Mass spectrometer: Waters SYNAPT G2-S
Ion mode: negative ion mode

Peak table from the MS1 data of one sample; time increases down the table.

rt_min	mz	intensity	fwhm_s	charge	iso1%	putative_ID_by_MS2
3.22	439.159	9.1e3	21	-	-
3.22	437.106	7.1e3	24	-	-
3.22	206.082	5.5e3	25	-	-
3.22	212.002	4.1e3	17	-	-
3.22	397.111	3.1e3	28	1	25
3.22	403.159	3.0e3	37	-	-
3.22	271.027	2.4e3	17	-	-
3.22	459.087	2.0e3	20	-	-
3.22	164.072	1.9e3	17	-	-
3.27	297.043	1.9e4	17	1	14
3.27	219.123	1.8e4	20	-	-
3.27	497.237	1.2e4	20	1	27
3.27	239.090	4.7e3	20	-	-
3.27	435.092	3.2e3	20	-	-
3.27	445.170	2.9e3	20	1	26
3.27	299.160	2.8e3	37	-	-
3.27	217.086	2.5e3	20	-	-
3.27	447.092	2.3e3	20	-	-
3.27	199.097	2.1e3	20	-	-
3.35	264.086	1.9e4	40	-	-
3.35	249.076	5.5e3	15	-	-
3.35	393.117	5.1e3	15	-	-
3.35	163.039	5.0e3	25	-	-
3.35	201.113	3.6e3	12	-	-
3.35	220.097	2.8e3	28	-	-
3.35	259.027	2.6e3	15	-	-
3.41	267.134	2.4e4	17	1	16
3.41	369.117	2.3e4	17	-	-
3.41	273.042	1.2e4	24	-	-
3.41	341.122	6.1e3	20	-	-
3.41	195.065	5.0e3	17	-	-
3.41	145.062	4.0e3	17	-	-
3.41	205.050	3.6e3	17	-	-
3.41	295.025	2.8e3	17	-	-
3.41	233.012	2.4e3	24	-	-
3.41	555.240	2.1e3	32	-	-
3.41	285.132	2.0e3	17	-	-
3.47	363.163	2.3e4	12	-	-
3.47	236.092	1.4e4	23	-	-
3.47	135.045	9.4e3	17	-	-
3.47	429.211	3.1e3	37	-	-
3.47	431.150	2.2e3	15	-	-
3.55	248.095	5.5e3	17	-	-
3.55	449.200	5.0e3	17	-	-
3.55	283.117	4.5e3	17	-	-
3.55	339.070	3.0e3	28	-	-
3.55	313.037	2.2e3	33	-	-
3.61	361.148	4.1e4	17	1	18
3.61	347.169	2.8e4	17	-	-
3.61	273.006	2.3e4	17	-	-
3.61	197.081	1.4e4	17	-	-
3.61	383.131	1.1e4	20	1	16	C16H24NaO9-
3.61	219.063	9.1e3	17	1	10
3.61	309.043	5.4e3	17	-	-
3.61	153.092	4.0e3	17	-	-
3.61	191.070	2.4e3	23	-	-
3.61	415.157	2.2e3	25	-	-
3.61	371.094	2.1e3	28	-	-
3.61	301.036	2.1e3	28	-	-
3.69	207.063	8.4e3	17	-	-
3.69	345.153	8.4e3	17	-	-
3.69	141.091	3.7e3	17	-	-
3.69	245.011	2.7e3	17	-	-
3.69	379.101	2.4e3	17	-	-
3.74	203.071	6.6e3	12	-	-
3.74	243.123	6.5e3	16	-	-
3.74	265.105	2.8e3	25	-	-
3.82	385.167	9.3e4	12	1	19
3.82	313.091	3.4e4	36	-	-
3.82	229.017	2.2e4	12	-	-	C9H9O5S-
3.82	335.073	1.4e4	28	-	-
3.82	367.101	3.9e3	15	-	-
3.88	273.042	9.7e3	12	-	-
3.88	193.050	9.1e3	12	-	-
3.88	193.035	8.8e3	17	-	-
3.88	343.138	2.8e3	17	1	17
3.88	149.060	2.5e3	17	-	-
3.88	437.106	2.3e3	28	-	-
3.88	167.035	2.2e3	12	-	-
3.94	217.017	1.8e5	12	1	8	C8H9O5S-
3.94	459.148	4.7e4	15	1	23
3.94	137.061	1.5e4	15	-	-
3.94	481.130	1.5e4	15	1	23
3.94	113.024	1.2e4	15	1	5
3.94	283.118	7.2e3	15	-	-
3.94	473.127	3.4e3	17	-	-
3.94	369.118	3.2e3	33	-	-
3.94	239.128	3.0e3	15	-	-
3.94	289.164	2.8e3	32	-	-
3.94	245.138	2.7e3	15	-	-
3.94	497.104	2.0e3	40	-	-
4.02	457.132	9.4e3	13	1	19
4.02	242.996	5.4e3	13	-	-
4.02	453.138	3.3e3	33	1	27
4.02	479.115	3.2e3	20	-	-
4.02	341.032	3.2e3	12	-	-
4.08	425.143	5.4e4	12	-	-	C20H25O10-
4.08	447.125	1.6e4	12	-	-
4.08	359.132	1.0e4	16	-	-
4.08	183.102	5.4e3	20	-	-
